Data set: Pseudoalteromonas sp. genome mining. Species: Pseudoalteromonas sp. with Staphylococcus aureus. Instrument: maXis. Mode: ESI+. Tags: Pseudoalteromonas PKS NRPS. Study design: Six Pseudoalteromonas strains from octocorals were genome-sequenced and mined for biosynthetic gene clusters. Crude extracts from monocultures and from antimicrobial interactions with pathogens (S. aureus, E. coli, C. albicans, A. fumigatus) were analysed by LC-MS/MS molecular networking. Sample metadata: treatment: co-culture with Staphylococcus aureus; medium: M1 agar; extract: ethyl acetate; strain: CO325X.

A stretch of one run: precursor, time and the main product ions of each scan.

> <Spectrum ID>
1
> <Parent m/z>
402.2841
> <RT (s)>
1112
97.1011/0.072 | 98.0692/0.077 | 107.0848/0.061 | 115.9598/0.220 |
119.9545/0.138 | 120.0787/1.000 | 126.0867/0.061 | 161.9770/0.061 |
166.0832/0.185 | 178.9894/0.069 | 249.9728/0.085 | 270.1502/0.067 |
300.9159/0.072 | 306.9929/0.066 | 311.9622/0.079 | 320.9810/0.082 |
345.1861/0.063 | 375.9713/0.080
END

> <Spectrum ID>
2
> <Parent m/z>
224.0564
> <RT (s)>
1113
109.0664/0.181 | 109.1037/0.218 | 135.0767/0.111 | 140.9575/0.137 |
143.9701/0.178 | 149.0965/0.125 | 160.9515/0.122 | 165.0110/0.151 |
169.9526/0.110 | 182.0753/0.140 | 190.9970/1.000 | 191.9937/0.137 |
193.0014/0.311 | 207.0283/0.980 | 208.0257/0.332 | 209.0083/0.867 |
210.0214/0.118 | 211.0086/0.122
END

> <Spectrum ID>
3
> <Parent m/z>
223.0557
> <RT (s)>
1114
116.9550/0.061 | 119.0808/0.085 | 143.9581/0.066 | 145.0945/0.060 |
147.0817/0.067 | 155.9678/0.116 | 159.9500/0.063 | 162.9230/0.072 |
167.1060/0.075 | 178.1540/0.055 | 185.9224/0.057 | 190.9978/0.658 |
194.0122/0.064 | 196.9671/0.071 | 207.0301/1.000 | 208.0238/0.228 |
209.0049/0.292 | 209.0319/0.171
END

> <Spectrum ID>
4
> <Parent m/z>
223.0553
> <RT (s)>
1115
114.0315/0.098 | 132.9599/0.067 | 134.0948/0.083 | 141.9459/0.103 |
149.0672/0.081 | 150.9490/0.083 | 152.0295/0.081 | 159.0989/0.078 |
177.0871/0.119 | 191.0006/0.711 | 191.9998/0.140 | 192.9963/0.127 |
193.1552/0.083 | 205.0689/0.075 | 207.0301/1.000 | 208.0305/0.279 |
209.0131/0.479 | 210.0088/0.197
END

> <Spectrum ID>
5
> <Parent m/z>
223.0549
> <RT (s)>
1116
102.9263/0.130 | 124.0867/0.129 | 129.9208/0.119 | 131.9557/0.107 |
136.0745/0.117 | 137.0599/0.106 | 137.9586/0.121 | 150.0892/0.127 |
180.9713/0.109 | 189.0233/0.148 | 191.0006/0.991 | 191.9949/0.477 |
192.9890/0.135 | 199.1770/0.111 | 207.0320/1.000 | 208.0261/0.601 |
209.0117/0.647 | 210.0144/0.118
END

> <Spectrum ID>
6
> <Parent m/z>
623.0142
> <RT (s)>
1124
269.9344/0.052 | 289.9424/0.091 | 290.9274/0.060 | 291.9364/0.060 |
311.9464/0.069 | 331.9523/0.138 | 351.9587/0.111 | 353.9539/0.066 |
393.9678/0.239 | 413.9727/0.156 | 415.9719/0.160 | 455.9858/0.224 |
457.9837/0.072 | 475.9922/0.204 | 477.9897/0.401 | 540.0054/1.000 |
541.0080/0.135 | 558.0164/0.364
END

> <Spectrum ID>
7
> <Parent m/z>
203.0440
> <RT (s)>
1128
97.0103/0.113 | 111.0788/0.044 | 125.0015/0.078 | 126.0085/0.049 |
130.9381/0.050 | 139.0504/0.049 | 142.0849/0.048 | 153.0727/0.051 |
154.0741/0.067 | 156.1683/0.052 | 171.0296/0.055 | 172.0188/0.050 |
184.0310/0.050 | 185.0400/1.000 | 186.0460/0.974 | 187.0388/0.090 |
188.0391/0.046 | 201.1133/0.049
END

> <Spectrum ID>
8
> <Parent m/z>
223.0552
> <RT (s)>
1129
133.0118/0.054 | 151.0190/0.087 | 152.0261/0.049 | 162.9844/0.046 |
164.9869/0.048 | 167.0334/0.040 | 169.0328/0.064 | 176.9801/0.059 |
180.9771/0.070 | 189.0217/0.074 | 190.9997/0.931 | 192.0015/0.215 |
192.9984/0.142 | 194.9577/0.039 | 207.0308/1.000 | 208.0325/0.240 |
209.0104/0.739 | 210.0083/0.084
END

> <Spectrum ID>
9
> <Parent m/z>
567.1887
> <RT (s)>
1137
211.0601/0.167 | 213.1714/0.163 | 272.1461/0.203 | 275.1710/0.180 |
282.2731/0.398 | 310.3089/0.292 | 328.2837/0.167 | 383.1290/0.225 |
421.1765/0.185 | 431.2102/0.434 | 477.2098/1.000 | 478.2086/0.356 |
479.2274/0.167 | 506.2143/0.178 | 508.3194/0.214 | 521.1908/0.192 |
522.1999/0.183 | 564.3745/0.249
END

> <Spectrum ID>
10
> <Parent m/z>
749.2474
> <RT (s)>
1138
209.1162/0.664 | 213.0486/0.292 | 221.1320/0.323 | 286.8969/0.333 |
304.1544/0.303 | 308.2475/0.317 | 312.2437/0.276 | 313.1847/0.284 |
399.3501/0.333 | 440.2697/0.295 | 493.1795/0.320 | 517.2986/0.361 |
519.1594/0.290 | 523.3093/0.265 | 539.4292/0.281 | 659.2584/1.000 |
660.2816/0.353 | 703.2547/0.344
END

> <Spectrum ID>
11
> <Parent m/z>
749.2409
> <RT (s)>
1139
103.1268/0.420 | 146.0929/0.602 | 148.0578/0.314 | 168.1089/0.279 |
206.1309/0.295 | 224.1513/0.323 | 308.1930/0.298 | 318.1492/0.344 |
363.1812/0.331 | 424.2218/0.295 | 563.3817/0.325 | 569.2762/0.309 |
657.2321/0.393 | 659.2677/1.000 | 703.2557/0.333 | 707.0912/0.290 |
737.4824/0.369 | 747.5018/0.474
END

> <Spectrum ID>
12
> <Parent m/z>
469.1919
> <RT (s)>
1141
110.0723/0.740 | 123.1149/0.788 | 132.1026/0.562 | 153.0516/0.651 |
179.7957/0.767 | 191.1724/0.589 | 197.0832/0.822 | 234.2297/0.569 |
305.0326/0.569 | 307.1693/0.603 | 310.1721/0.637 | 352.3420/0.747 |
397.3522/0.582 | 409.2452/0.610 | 413.7967/1.000 | 423.0627/0.726 |
448.3470/0.705 | 467.2330/0.980
END

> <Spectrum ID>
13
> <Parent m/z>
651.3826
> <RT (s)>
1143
124.0779/0.047 | 159.1151/0.034 | 321.2352/0.042 | 395.3683/0.068 |
396.3633/0.039 | 615.4241/1.000 | 616.4253/0.414 | 617.4269/0.039
END

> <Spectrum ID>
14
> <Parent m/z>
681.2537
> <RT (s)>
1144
109.0722/0.116 | 115.0705/0.172 | 123.1248/0.131 | 125.0569/0.169 |
141.0915/0.135 | 157.1131/0.128 | 208.1454/0.123 | 258.1783/0.141 |
260.1333/0.126 | 294.2040/0.128 | 297.1416/0.141 | 426.2556/0.123 |
545.2716/0.134 | 591.2720/1.000 | 592.2811/0.206 | 622.0348/0.151 |
635.2663/0.436 | 636.2741/0.201
END

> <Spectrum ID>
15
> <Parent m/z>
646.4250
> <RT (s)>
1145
149.1325/0.105 | 159.1139/0.315 | 173.1335/0.185 | 175.1463/0.097 |
187.1456/0.116 | 199.1482/0.144 | 201.1611/0.121 | 227.1773/0.103 |
241.1944/0.241 | 259.1712/0.101 | 261.2567/0.148 | 283.2402/0.208 |
337.2360/0.109 | 395.3663/1.000 | 396.3678/0.426 | 413.3719/0.354 |
414.3834/0.226 | 431.3381/0.182
END

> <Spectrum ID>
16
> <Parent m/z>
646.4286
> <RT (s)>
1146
159.1128/0.170 | 187.1486/0.156 | 199.1439/0.084 | 201.1603/0.236 |
215.1739/0.089 | 229.1898/0.090 | 259.1997/0.086 | 283.2393/0.208 |
311.2709/0.085 | 335.2142/0.107 | 395.2523/0.088 | 395.3680/1.000 |
396.3754/0.240 | 413.3749/0.667 | 414.3821/0.200 | 431.3431/0.169 |
433.3394/0.091 | 449.3523/0.086
END

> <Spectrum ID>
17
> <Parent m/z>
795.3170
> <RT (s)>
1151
124.0810/0.334 | 157.1080/0.238 | 177.1120/0.336 | 221.1381/0.244 |
223.0697/0.307 | 233.1705/0.357 | 252.9866/0.277 | 259.1525/0.219 |
277.2295/0.230 | 287.1506/0.236 | 363.1649/0.223 | 380.2436/0.391 |
469.2720/0.217 | 653.3989/0.258 | 705.3449/1.000 | 706.3572/0.514 |
759.5637/0.434 | 760.5495/0.414
END

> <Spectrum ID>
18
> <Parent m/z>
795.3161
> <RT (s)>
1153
144.0379/0.723 | 223.0581/0.709 | 233.1896/0.716 | 245.1700/0.730 |
254.9598/0.716 | 266.1514/0.703 | 275.0734/0.763 | 275.1863/0.736 |
483.1878/0.763 | 653.3973/1.000 | 659.3284/0.912 | 679.4492/0.966 |
737.5168/0.730 | 742.1389/0.709 | 749.3221/0.919 | 760.5637/0.865 |
791.5703/0.973 | 793.4896/0.797
END

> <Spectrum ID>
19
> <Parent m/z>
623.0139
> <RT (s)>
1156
287.9459/0.056 | 289.9386/0.062 | 329.9581/0.061 | 331.9549/0.152 |
333.9467/0.054 | 351.9574/0.074 | 393.9670/0.210 | 395.9625/0.081 |
413.9746/0.129 | 415.9718/0.179 | 455.9859/0.228 | 457.9808/0.076 |
475.9931/0.203 | 477.9889/0.415 | 540.0050/1.000 | 541.0107/0.137 |
558.0144/0.389 | 559.0256/0.063
END

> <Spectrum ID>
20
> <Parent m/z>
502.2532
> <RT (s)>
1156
213.1034/0.031 | 223.0888/0.106 | 224.0903/0.145 | 225.0945/0.052 |
263.0816/0.049 | 272.0947/0.048 | 273.1006/0.037 | 327.1088/0.042 |
328.1434/0.181 | 329.1457/0.104 | 330.1456/0.032 | 356.1372/1.000 |
357.1418/0.188 | 358.1502/0.056 | 461.2701/0.046 | 466.2527/0.035
END

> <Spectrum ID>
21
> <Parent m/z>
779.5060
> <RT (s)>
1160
117.0871/0.243 | 223.0544/0.222 | 238.9664/0.575 | 239.9621/0.276 |
240.9707/0.326 | 253.9834/0.279 | 254.9619/0.700 | 255.9583/0.301 |
256.9763/1.000 | 257.9692/0.231 | 268.9839/0.235 | 270.9921/0.837 |
272.9701/0.242 | 274.9895/0.501 | 491.2600/0.245 | 759.5763/0.514 |
760.5724/0.896 | 761.5811/0.310
END

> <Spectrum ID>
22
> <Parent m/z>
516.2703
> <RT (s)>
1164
136.0592/0.042 | 206.0361/0.036 | 223.0822/0.108 | 224.0948/0.057 |
225.1040/0.057 | 272.0922/0.045 | 273.0875/0.040 | 310.2064/0.034 |
327.1081/0.031 | 328.1407/0.231 | 329.1425/0.095 | 356.1366/1.000 |
357.1420/0.255 | 358.1330/0.038 | 480.2654/0.048 | 499.2598/0.049
END

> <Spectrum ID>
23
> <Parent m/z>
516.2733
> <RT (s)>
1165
116.0836/0.061 | 173.0551/0.062 | 180.0817/0.066 | 202.0860/0.066 |
223.0871/0.186 | 224.0912/0.168 | 273.0925/0.084 | 294.1653/0.067 |
328.1008/0.064 | 328.1459/0.293 | 329.1118/0.070 | 329.1545/0.134 |
356.1391/1.000 | 357.1367/0.249 | 372.1458/0.060 | 471.2493/0.065 |
473.2732/0.094 | 499.2591/0.089
END

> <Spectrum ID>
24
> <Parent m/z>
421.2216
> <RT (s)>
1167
109.1017/0.073 | 112.0737/0.070 | 119.0333/0.070 | 126.0878/0.112 |
146.9800/0.610 | 150.0935/0.081 | 164.1124/0.069 | 203.0430/0.279 |
221.0527/0.515 | 280.0766/0.069 | 305.0940/0.082 | 315.1073/0.072 |
321.1409/1.000 | 322.1505/0.146 | 336.2339/0.198 | 339.2392/0.070 |
375.1756/0.078 | 381.2822/0.125
END

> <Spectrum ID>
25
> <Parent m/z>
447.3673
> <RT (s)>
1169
121.0614/0.471 | 133.0956/0.581 | 137.0674/0.394 | 145.1026/0.481 |
159.1074/0.448 | 161.1349/0.384 | 188.0679/0.568 | 199.1428/0.558 |
221.0879/0.468 | 243.2082/0.381 | 387.2042/0.406 | 393.3503/0.648 |
411.3607/1.000 | 412.3615/0.419 | 429.3802/0.455 | 431.2562/0.410 |
445.2227/0.665 | 445.3284/0.484
END

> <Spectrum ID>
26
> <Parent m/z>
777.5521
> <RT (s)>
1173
193.1151/0.183 | 197.0772/0.203 | 238.9631/0.342 | 239.9703/0.203 |
252.9806/0.414 | 254.9598/1.000 | 256.9750/0.965 | 257.9807/0.527 |
258.9728/0.196 | 270.9946/0.564 | 271.9883/0.406 | 274.9888/0.405 |
313.1929/0.271 | 509.2478/0.386 | 679.4642/0.224 | 759.5594/0.882 |
760.5636/0.451 | 761.5601/0.245
END

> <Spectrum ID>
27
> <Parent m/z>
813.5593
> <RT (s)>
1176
115.0736/0.338 | 117.0902/0.658 | 146.0923/0.350 | 157.1257/0.279 |
159.1424/0.277 | 175.1303/1.000 | 186.1199/0.567 | 197.0839/0.320 |
233.1740/0.921 | 355.0667/0.389 | 445.2809/0.271 | 563.3680/0.269 |
603.4030/0.273 | 679.4611/0.330 | 737.5009/0.458 | 795.5563/0.358 |
811.5076/0.719 | 811.6258/0.314
END

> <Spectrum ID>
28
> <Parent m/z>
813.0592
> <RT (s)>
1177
102.0660/0.275 | 117.0884/0.579 | 175.1303/0.699 | 186.1237/0.349 |
215.1443/0.789 | 233.1759/1.000 | 244.1632/0.246 | 248.1567/0.249 |
255.1558/0.253 | 447.2850/0.273 | 505.3268/0.332 | 561.3655/0.242 |
603.4277/0.239 | 679.4677/0.304 | 809.5325/0.536 | 810.5263/0.397 |
810.5906/0.263 | 811.4198/0.314
END

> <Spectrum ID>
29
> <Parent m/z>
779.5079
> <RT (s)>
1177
102.0678/0.293 | 197.0811/0.233 | 238.9660/0.382 | 253.9870/0.195 |
254.9600/0.546 | 256.9766/1.000 | 257.9788/0.270 | 258.9702/0.415 |
270.9880/0.551 | 274.9872/0.212 | 288.9993/0.191 | 554.0066/0.188 |
563.3721/0.206 | 759.5546/0.448 | 760.5703/0.381 | 761.5734/0.351 |
776.1721/0.204 | 777.5067/0.453
END

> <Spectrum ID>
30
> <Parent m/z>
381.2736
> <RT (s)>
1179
112.0742/0.222 | 126.0856/0.110 | 162.0598/0.097 | 180.0975/0.208 |
182.1182/0.096 | 192.1027/0.122 | 206.1085/0.180 | 225.1566/0.124 |
234.1096/0.350 | 236.1301/0.135 | 263.1423/0.173 | 279.1656/0.201 |
291.1689/0.565 | 292.1762/0.210 | 322.2043/0.126 | 336.2295/1.000 |
362.2357/0.102 | 379.2925/0.130
END

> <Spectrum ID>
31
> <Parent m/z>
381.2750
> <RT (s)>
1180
112.0767/0.213 | 143.0406/0.090 | 178.1333/0.092 | 179.1098/0.122 |
180.1050/0.107 | 208.0941/0.145 | 225.1580/0.187 | 226.1706/0.102 |
234.1109/0.489 | 236.1353/0.125 | 254.1961/0.092 | 263.1712/0.130 |
279.1604/0.149 | 281.1730/0.101 | 291.1685/0.774 | 322.2141/0.102 |
336.2269/1.000 | 337.2217/0.126
END

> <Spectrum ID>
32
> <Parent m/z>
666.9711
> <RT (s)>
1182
101.0736/0.268 | 115.1101/0.448 | 117.0898/0.714 | 173.1507/1.000 |
175.1097/0.351 | 175.1300/0.327 | 185.1301/0.339 | 188.1036/0.260 |
214.1513/0.401 | 231.1960/0.934 | 233.1729/0.289 | 289.2406/0.431 |
380.2473/0.252 | 389.2533/0.389 | 429.2888/0.303 | 496.2607/0.289 |
496.8216/0.318 | 505.3416/0.510
END

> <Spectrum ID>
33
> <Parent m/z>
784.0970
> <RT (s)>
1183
117.0851/0.193 | 141.0539/0.085 | 168.1074/0.115 | 171.1041/0.093 |
175.1141/0.101 | 286.1626/0.267 | 287.1701/0.090 | 342.2151/0.089 |
375.2008/0.089 | 447.2906/0.128 | 487.3211/0.109 | 496.3156/0.084 |
554.0131/0.096 | 748.5114/0.104 | 780.5121/0.132 | 780.5518/0.089 |
781.5372/1.000 | 782.5402/0.451
END

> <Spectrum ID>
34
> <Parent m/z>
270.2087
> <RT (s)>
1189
98.0559/0.075 | 126.0912/0.038 | 140.1040/0.235 | 141.1110/0.045 |
148.0808/0.047 | 150.0900/0.060 | 167.1155/0.108 | 168.0996/0.393 |
169.0778/0.036 | 169.1025/0.058 | 179.1130/0.110 | 207.1449/0.116 |
224.1285/0.122 | 225.1593/1.000 | 226.1421/0.325 | 229.0019/0.036 |
230.1317/0.043 | 270.2100/0.046
END

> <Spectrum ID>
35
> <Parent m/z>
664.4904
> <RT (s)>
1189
115.1098/0.319 | 117.0884/0.422 | 157.1197/0.121 | 161.1170/0.118 |
173.1523/1.000 | 174.1575/0.180 | 175.1300/0.110 | 231.1922/0.436 |
233.1705/0.252 | 371.2390/0.138 | 387.2635/0.111 | 487.3203/0.180 |
505.3388/0.143 | 525.3461/0.144 | 563.3719/0.139 | 607.3889/0.150 |
661.4442/0.142 | 662.4555/0.132
END

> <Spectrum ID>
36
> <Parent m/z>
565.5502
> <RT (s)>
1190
136.0616/0.050 | 281.2920/0.131 | 282.2766/0.918 | 283.2860/0.167 |
284.2866/0.038 | 299.3019/0.232 | 300.3067/0.065 | 309.3264/0.194 |
310.3081/1.000 | 311.3088/0.149 | 327.3340/0.112 | 445.2743/0.032 |
505.3309/0.033 | 562.8661/0.040 | 563.3311/0.034 | 563.4006/0.036
END

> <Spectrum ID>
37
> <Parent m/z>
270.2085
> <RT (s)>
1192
97.0611/0.043 | 98.0572/0.068 | 112.0745/0.062 | 140.1044/0.258 |
166.0835/0.041 | 167.1135/0.092 | 168.0993/0.487 | 169.0802/0.087 |
169.1066/0.116 | 171.1266/0.043 | 207.1489/0.266 | 208.1506/0.118 |
210.1033/0.106 | 224.1547/0.046 | 225.1568/1.000 | 226.1442/0.180 |
227.1345/0.079 | 230.1393/0.045
END

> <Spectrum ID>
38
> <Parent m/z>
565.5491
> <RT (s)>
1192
102.8577/0.033 | 124.0776/0.038 | 192.1182/0.034 | 279.2265/0.039 |
281.2914/0.126 | 282.2779/0.918 | 283.2798/0.146 | 284.2823/0.048 |
299.0492/0.033 | 299.3058/0.192 | 300.3116/0.052 | 309.3249/0.169 |
310.3093/1.000 | 311.3114/0.102 | 312.3160/0.034 | 327.3354/0.306 |
328.3427/0.053 | 563.3788/0.097
END

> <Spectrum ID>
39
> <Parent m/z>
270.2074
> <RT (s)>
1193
98.0559/0.090 | 126.0882/0.103 | 140.1042/0.351 | 141.0868/0.061 |
150.0898/0.071 | 166.1113/0.049 | 167.1143/0.115 | 168.1005/0.524 |
168.1268/0.059 | 169.0805/0.045 | 207.1495/0.148 | 208.1414/0.045 |
225.1585/1.000 | 226.1419/0.173 | 226.1575/0.152 | 227.1394/0.063 |
227.1642/0.045 | 270.2095/0.183
END

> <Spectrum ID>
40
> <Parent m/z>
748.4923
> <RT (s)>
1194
117.0854/0.572 | 157.1235/1.000 | 168.1010/0.498 | 177.1133/0.721 |
186.1244/0.675 | 215.1570/0.642 | 233.1725/0.909 | 273.2000/0.450 |
313.2026/0.480 | 331.2016/0.466 | 429.2745/0.450 | 447.2874/0.601 |
467.3151/0.627 | 563.3786/0.586 | 679.4921/0.442 | 737.5183/0.536 |
745.4429/0.476 | 746.8315/0.478
END

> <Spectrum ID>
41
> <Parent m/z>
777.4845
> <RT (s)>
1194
168.1044/0.364 | 175.1294/0.350 | 197.0822/0.533 | 238.9693/0.842 |
239.9647/0.392 | 254.9621/0.683 | 256.9741/1.000 | 257.9766/0.488 |
270.9935/0.322 | 279.0024/0.327 | 313.1930/0.378 | 355.0703/0.349 |
509.2413/0.465 | 583.3879/0.326 | 622.4294/0.453 | 679.4661/0.355 |
759.5696/0.604 | 760.5665/0.528
END

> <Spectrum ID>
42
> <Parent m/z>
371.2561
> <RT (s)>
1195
95.0575/0.061 | 97.0886/0.113 | 106.0586/0.065 | 111.1004/0.062 |
136.1077/0.354 | 150.0818/0.084 | 163.1114/0.061 | 164.9906/0.068 |
173.0779/0.067 | 193.1745/0.076 | 221.2022/0.093 | 227.1134/0.109 |
260.1974/0.162 | 308.1097/0.069 | 325.2627/0.146 | 353.2554/1.000 |
354.2644/0.337 | 369.2740/0.113
END

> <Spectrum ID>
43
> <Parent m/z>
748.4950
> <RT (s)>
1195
129.0875/0.338 | 157.1187/1.000 | 175.1318/0.586 | 186.1216/0.477 |
188.1012/0.370 | 215.1443/0.458 | 233.1744/0.800 | 255.1532/0.299 |
345.2308/0.340 | 389.2749/0.355 | 409.2662/0.357 | 429.2804/0.335 |
505.3393/0.617 | 563.3740/0.388 | 679.4637/0.638 | 737.4992/0.351 |
738.5056/0.335 | 745.5801/0.344
END

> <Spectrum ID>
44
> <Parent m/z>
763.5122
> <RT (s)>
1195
102.0663/0.887 | 117.0918/1.000 | 146.0934/0.706 | 186.1266/0.846 |
197.0770/0.629 | 255.1485/0.585 | 331.2074/0.653 | 389.2480/0.992 |
409.7617/0.609 | 438.2904/0.645 | 447.2888/0.935 | 487.3324/0.717 |
503.3208/0.685 | 505.3405/0.585 | 563.3727/0.689 | 758.5024/0.580 |
761.4876/0.972 | 761.5385/0.617
END

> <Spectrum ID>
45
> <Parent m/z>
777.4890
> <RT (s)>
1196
117.0894/0.329 | 124.0819/0.315 | 197.0787/0.649 | 238.9661/0.423 |
252.9902/0.388 | 254.9605/0.360 | 256.9806/1.000 | 268.9743/0.297 |
270.9923/0.835 | 274.9881/0.374 | 447.2884/0.670 | 467.3057/0.301 |
505.3344/0.512 | 507.2505/0.411 | 737.4970/0.501 | 759.5681/0.757 |
760.5649/0.473 | 761.5591/0.571
END

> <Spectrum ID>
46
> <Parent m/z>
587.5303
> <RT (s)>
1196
121.0720/0.691 | 135.1119/0.662 | 146.9944/0.762 | 162.0339/0.719 |
165.1313/0.734 | 178.1337/0.655 | 189.0453/0.719 | 214.9722/0.662 |
233.1836/0.748 | 268.1515/0.820 | 293.1895/0.669 | 309.1899/0.691 |
333.2327/1.000 | 435.2687/0.633 | 436.2506/0.827 | 563.3572/0.691 |
585.4166/0.791 | 585.7306/0.655
END

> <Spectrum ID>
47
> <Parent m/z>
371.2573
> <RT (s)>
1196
97.0874/0.131 | 98.0924/0.034 | 136.1108/0.262 | 150.1241/0.067 |
178.1561/0.038 | 221.2083/0.135 | 225.1042/0.033 | 227.1208/0.052 |
232.1991/0.048 | 260.1979/0.192 | 278.2134/0.057 | 279.2105/0.032 |
282.2225/0.032 | 299.0541/0.044 | 325.2618/0.055 | 327.1949/0.037 |
353.2553/1.000 | 354.2628/0.366
END

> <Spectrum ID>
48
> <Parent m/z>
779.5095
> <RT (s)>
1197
124.0764/0.087 | 186.1190/0.145 | 254.9584/0.097 | 256.9741/0.119 |
262.1768/0.069 | 270.9917/0.097 | 380.2448/0.080 | 389.2492/0.118 |
447.3004/0.066 | 525.3505/0.116 | 621.4182/0.094 | 679.4733/0.069 |
759.5663/0.251 | 760.5674/0.117 | 761.5699/0.137 | 777.5052/0.895 |
777.6240/0.082 | 779.5187/1.000
END

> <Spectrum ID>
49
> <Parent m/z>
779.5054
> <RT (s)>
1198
175.1082/0.138 | 175.1297/0.140 | 177.1090/0.233 | 197.0779/0.168 |
233.1734/0.171 | 238.9725/0.139 | 256.9769/0.276 | 274.9804/0.161 |
380.7608/0.144 | 447.2917/0.202 | 505.3322/0.265 | 525.3544/0.153 |
612.4231/0.145 | 679.4500/0.188 | 759.5662/0.352 | 760.5608/0.390 |
761.5709/0.235 | 777.5142/1.000
END

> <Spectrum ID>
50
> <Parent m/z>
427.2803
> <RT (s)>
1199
95.0812/0.307 | 118.0850/0.181 | 119.0810/0.301 | 129.0554/0.183 |
136.0622/0.265 | 138.9087/0.160 | 159.1223/0.176 | 168.0974/0.189 |
298.1600/1.000 | 299.1654/0.159 | 309.3287/0.191 | 364.2172/0.181 |
380.3560/0.159 | 381.2677/0.223 | 382.2331/0.244 | 382.2638/0.176 |
409.2722/0.194 | 425.2837/0.610
END

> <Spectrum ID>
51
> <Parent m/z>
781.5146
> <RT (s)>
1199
186.1227/0.051 | 190.1240/0.077 | 238.9652/0.061 | 253.9915/0.060 |
389.2524/0.062 | 409.2452/0.065 | 409.9146/0.052 | 467.7997/0.066 |
516.3536/0.053 | 525.3579/0.052 | 554.3711/0.059 | 563.3714/0.079 |
621.4319/0.075 | 737.4938/0.073 | 761.5460/0.062 | 777.5071/0.166 |
778.5054/0.169 | 779.5184/1.000
END

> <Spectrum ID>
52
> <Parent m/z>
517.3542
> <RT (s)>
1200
158.0613/0.159 | 161.0168/0.138 | 167.9892/0.121 | 173.0786/0.111 |
177.1093/0.125 | 196.8607/0.136 | 259.0705/0.115 | 262.0983/0.153 |
286.8993/0.170 | 306.2711/0.183 | 345.2257/0.124 | 355.1967/0.145 |
368.0398/0.119 | 377.0969/0.156 | 445.2825/0.150 | 475.2911/0.121 |
499.2577/0.277 | 515.3640/1.000
END

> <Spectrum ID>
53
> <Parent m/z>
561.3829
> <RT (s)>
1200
107.0479/0.063 | 215.1315/0.067 | 282.2744/0.200 | 283.0383/0.058 |
289.1623/0.063 | 290.2162/0.071 | 291.2192/0.056 | 358.0510/0.064 |
359.0699/0.067 | 360.0774/0.060 | 377.2542/0.081 | 443.3398/0.098 |
514.4605/0.054 | 517.2604/0.070 | 559.1342/0.766 | 559.3851/0.375 |
559.4386/0.110 | 559.5166/1.000
END

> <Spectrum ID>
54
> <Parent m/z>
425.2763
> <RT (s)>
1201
158.1368/0.189 | 185.1163/0.178 | 193.1272/0.188 | 229.0531/0.188 |
245.1352/0.180 | 298.1620/1.000 | 299.1620/0.182 | 325.2055/0.241 |
360.2508/0.257 | 378.2357/0.414 | 379.2187/0.263 | 381.2888/0.224 |
382.2418/0.728 | 382.2882/0.188 | 383.2590/0.182 | 406.2392/0.211 |
409.2852/0.244 | 423.2906/0.287
END

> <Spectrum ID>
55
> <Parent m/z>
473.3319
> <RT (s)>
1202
104.9922/0.139 | 159.0031/0.104 | 174.0525/0.133 | 214.9657/0.120 |
229.0437/0.113 | 256.1698/0.129 | 279.2254/0.104 | 297.2119/0.100 |
312.1420/0.109 | 343.1780/0.136 | 345.0258/0.101 | 353.0521/0.102 |
404.2534/0.102 | 414.2419/0.143 | 427.2748/0.102 | 456.3703/0.191 |
458.3411/0.098 | 471.3312/1.000
END

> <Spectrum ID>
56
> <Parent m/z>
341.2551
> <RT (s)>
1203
108.0397/0.857 | 134.0886/0.689 | 154.0650/0.714 | 155.1100/0.723 |
156.0704/0.840 | 159.1125/0.681 | 164.9875/0.605 | 193.0917/0.597 |
196.1110/1.000 | 229.0015/0.714 | 229.1543/0.756 | 230.1434/0.597 |
259.2508/0.622 | 285.1467/0.639 | 294.1759/0.697 | 298.1586/0.908 |
299.2187/0.740 | 325.2294/0.639
END

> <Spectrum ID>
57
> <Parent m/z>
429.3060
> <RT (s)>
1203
107.0769/0.208 | 144.9820/0.196 | 167.1065/0.223 | 175.0378/0.169 |
182.1267/0.212 | 185.1227/0.230 | 196.1356/0.172 | 197.1234/0.198 |
203.0605/0.159 | 208.1224/0.187 | 210.2204/0.203 | 266.1418/0.245 |
280.1567/0.169 | 298.1641/0.785 | 382.2332/0.482 | 383.2375/0.248 |
427.2281/0.185 | 427.2947/1.000
END

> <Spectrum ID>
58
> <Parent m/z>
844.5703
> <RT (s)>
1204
117.0905/1.000 | 173.1095/0.398 | 175.1255/0.641 | 186.1266/0.690 |
215.1380/0.512 | 273.1887/0.810 | 467.3114/0.446 | 467.8200/0.407 |
496.3268/0.515 | 545.3683/0.608 | 563.3768/0.653 | 621.4152/0.572 |
737.5078/0.488 | 779.5262/0.398 | 823.8875/0.422 | 823.9457/0.455 |
841.5777/0.702 | 842.6118/0.491
END

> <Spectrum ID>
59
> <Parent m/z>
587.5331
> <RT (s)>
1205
177.0445/0.136 | 190.9248/0.128 | 203.1061/0.116 | 265.2346/0.124 |
305.2468/0.121 | 313.2323/0.122 | 322.3099/0.142 | 363.2388/0.140 |
411.1591/0.169 | 438.7983/0.113 | 443.2643/0.120 | 460.2901/0.127 |
462.2090/0.128 | 546.3517/0.110 | 569.6130/0.147 | 571.0483/0.175 |
585.3942/0.318 | 585.7262/1.000
END

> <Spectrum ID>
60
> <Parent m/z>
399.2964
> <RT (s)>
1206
97.1016/0.359 | 123.0784/0.248 | 160.0271/0.238 | 165.0981/0.255 |
165.1672/0.261 | 211.1283/0.343 | 217.1189/0.291 | 225.1537/0.327 |
261.1351/0.242 | 265.1341/0.284 | 270.1472/0.252 | 288.1255/0.268 |
291.1740/1.000 | 298.2610/0.330 | 329.1342/0.330 | 336.2260/0.542 |
337.2339/0.314 | 338.2637/0.304
END

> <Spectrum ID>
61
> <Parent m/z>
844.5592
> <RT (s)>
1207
104.0875/0.332 | 117.0880/0.495 | 175.1327/1.000 | 186.1232/0.677 |
215.1467/0.501 | 218.9130/0.326 | 225.1515/0.335 | 244.1637/0.690 |
409.7741/0.393 | 447.2908/0.460 | 452.4129/0.438 | 505.3269/0.466 |
679.4544/0.329 | 825.5439/0.441 | 840.5869/0.345 | 841.5759/0.527 |
842.2941/0.332 | 842.8759/0.751
END

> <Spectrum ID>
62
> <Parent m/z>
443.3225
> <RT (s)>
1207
107.0836/0.338 | 108.1039/0.424 | 131.0033/0.338 | 136.0595/0.391 |
151.1076/0.359 | 160.9772/0.342 | 226.1427/0.363 | 239.1223/0.399 |
251.0331/1.000 | 262.2188/0.317 | 265.9619/0.324 | 312.1749/0.879 |
313.1815/0.377 | 382.2261/0.427 | 395.2428/0.349 | 396.2502/0.377 |
425.2137/0.370 | 441.2961/0.911
END

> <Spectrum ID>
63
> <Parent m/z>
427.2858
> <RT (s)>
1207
118.0833/0.248 | 119.0916/0.284 | 125.0951/0.362 | 167.1071/0.445 |
195.1046/0.202 | 213.1123/0.277 | 270.1717/0.319 | 292.2044/0.232 |
298.1619/1.000 | 326.2220/0.303 | 357.2720/0.620 | 364.2092/0.294 |
365.2233/0.333 | 381.3129/0.218 | 382.2287/0.890 | 409.2828/0.480 |
425.2134/0.223 | 425.2963/0.259
END

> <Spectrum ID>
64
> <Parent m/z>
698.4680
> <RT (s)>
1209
166.0869/0.529 | 177.1148/0.495 | 186.1209/0.821 | 226.9519/0.994 |
300.9673/0.526 | 356.9780/0.529 | 362.9217/0.549 | 380.2510/0.546 |
409.7596/1.000 | 438.2794/0.553 | 447.2913/0.688 | 496.3335/0.509 |
621.4088/0.807 | 661.8273/0.604 | 678.7125/0.719 | 695.4953/0.631 |
696.4604/0.801 | 696.5318/0.654
END

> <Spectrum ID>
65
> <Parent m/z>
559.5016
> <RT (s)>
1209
131.0031/0.478 | 161.0112/0.286 | 175.0352/0.286 | 201.0098/0.286 |
216.9186/1.000 | 226.9411/0.532 | 229.0034/0.269 | 247.0486/0.290 |
253.0535/0.273 | 299.1971/0.263 | 357.0443/0.279 | 441.3339/0.337 |
499.2646/0.364 | 515.3320/0.283 | 554.8645/0.357 | 555.3784/0.343 |
556.6948/0.360 | 557.4976/0.417
END

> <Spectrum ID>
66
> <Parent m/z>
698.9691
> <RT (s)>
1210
166.0895/0.245 | 173.1506/0.428 | 216.9209/0.277 | 226.9497/1.000 |
245.1101/0.234 | 351.2183/0.279 | 362.9284/0.251 | 409.2673/0.389 |
447.2964/0.249 | 467.2955/0.312 | 497.3370/0.229 | 525.3439/0.338 |
621.4166/0.236 | 673.7886/0.266 | 678.1241/0.286 | 679.4441/0.256 |
696.0556/0.325 | 696.4622/0.506
END

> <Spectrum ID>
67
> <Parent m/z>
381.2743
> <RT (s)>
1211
112.0707/0.135 | 165.0817/0.079 | 180.0957/0.135 | 189.0449/0.104 |
192.1275/0.086 | 206.1227/0.102 | 234.1104/0.175 | 236.1261/0.156 |
263.1350/0.123 | 264.1688/0.093 | 271.1974/0.104 | 279.1634/0.083 |
291.1694/0.890 | 336.2303/1.000 | 337.2186/0.086 | 345.1269/0.109 |
379.2354/0.094 | 379.3151/0.102
END

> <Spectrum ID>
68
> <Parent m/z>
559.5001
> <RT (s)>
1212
127.0750/0.158 | 131.0011/0.256 | 158.9634/0.988 | 216.9225/0.679 |
218.9165/0.134 | 226.9518/1.000 | 266.9738/0.156 | 313.2191/0.123 |
323.1830/0.239 | 355.2639/0.117 | 359.2111/0.133 | 364.9429/0.165 |
374.4168/0.166 | 412.1656/0.140 | 443.3412/0.118 | 556.2458/0.132 |
557.4391/0.121 | 557.9971/0.151
END

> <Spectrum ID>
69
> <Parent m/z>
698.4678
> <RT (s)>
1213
173.1507/0.799 | 185.1299/0.392 | 214.1523/0.441 | 215.1355/0.575 |
226.9452/1.000 | 231.1920/0.366 | 251.0373/0.490 | 290.2441/0.585 |
294.9347/0.358 | 354.9487/0.382 | 362.9287/0.655 | 438.2854/0.500 |
505.3301/0.701 | 667.6812/0.428 | 668.2036/0.358 | 673.7773/0.534 |
678.1158/0.572 | 696.7715/0.407
END

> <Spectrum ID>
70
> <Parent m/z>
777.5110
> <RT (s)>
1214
157.1237/0.251 | 186.1250/0.340 | 226.9489/0.394 | 254.9577/0.562 |
300.9676/0.295 | 438.3052/0.239 | 496.3277/0.236 | 583.3962/0.241 |
756.8443/0.236 | 759.5707/0.950 | 760.5652/0.454 | 761.5678/0.461 |
762.5544/0.280 | 774.0223/0.245 | 774.1801/0.398 | 774.5627/0.405 |
775.1868/1.000 | 775.5366/0.471
END

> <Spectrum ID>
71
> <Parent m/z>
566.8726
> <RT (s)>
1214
158.9627/0.691 | 159.9617/0.033 | 226.9491/1.000 | 227.9554/0.062 |
228.9537/0.049 | 277.1805/0.032 | 282.2785/0.273 | 283.2876/0.043 |
284.2732/0.042 | 310.3108/0.241 | 326.0600/0.033 | 327.3252/0.047 |
339.2357/0.035 | 433.2571/0.042 | 469.3501/0.052 | 511.1922/0.032 |
565.0538/0.033 | 565.1703/0.033
END

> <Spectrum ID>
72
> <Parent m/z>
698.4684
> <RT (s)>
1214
115.1107/0.128 | 173.1519/0.251 | 185.1290/0.149 | 215.1465/0.148 |
226.9520/1.000 | 273.1591/0.143 | 354.8991/0.231 | 362.9240/0.123 |
380.2449/0.178 | 430.9127/0.142 | 488.8723/0.111 | 563.3683/0.125 |
659.4739/0.121 | 678.4443/0.224 | 678.6996/0.146 | 678.9492/0.121 |
696.0800/0.135 | 696.5046/0.138
END

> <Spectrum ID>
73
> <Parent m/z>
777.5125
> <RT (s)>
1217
157.1184/0.624 | 158.9641/0.591 | 175.1003/0.429 | 177.1152/0.613 |
226.9470/1.000 | 251.0453/0.432 | 368.8648/0.534 | 395.2399/0.441 |
429.2778/0.411 | 430.9184/0.778 | 554.8759/0.513 | 751.4933/0.453 |
751.8304/0.450 | 759.5521/0.832 | 760.5590/0.751 | 761.5594/0.429 |
774.5261/0.435 | 775.5546/0.537
END

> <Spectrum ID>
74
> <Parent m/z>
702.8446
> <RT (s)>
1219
158.9620/0.153 | 177.1100/0.042 | 226.9497/1.000 | 232.9027/0.041 |
294.9323/0.080 | 299.1897/0.046 | 362.9187/0.083 | 430.9211/0.087 |
621.4310/0.040 | 679.4595/0.046 | 698.4846/0.043 | 698.9902/0.958 |
699.4905/0.962 | 699.9946/0.562 | 700.2019/0.076 | 700.4969/0.197 |
700.7068/0.061 | 700.9448/0.047
END
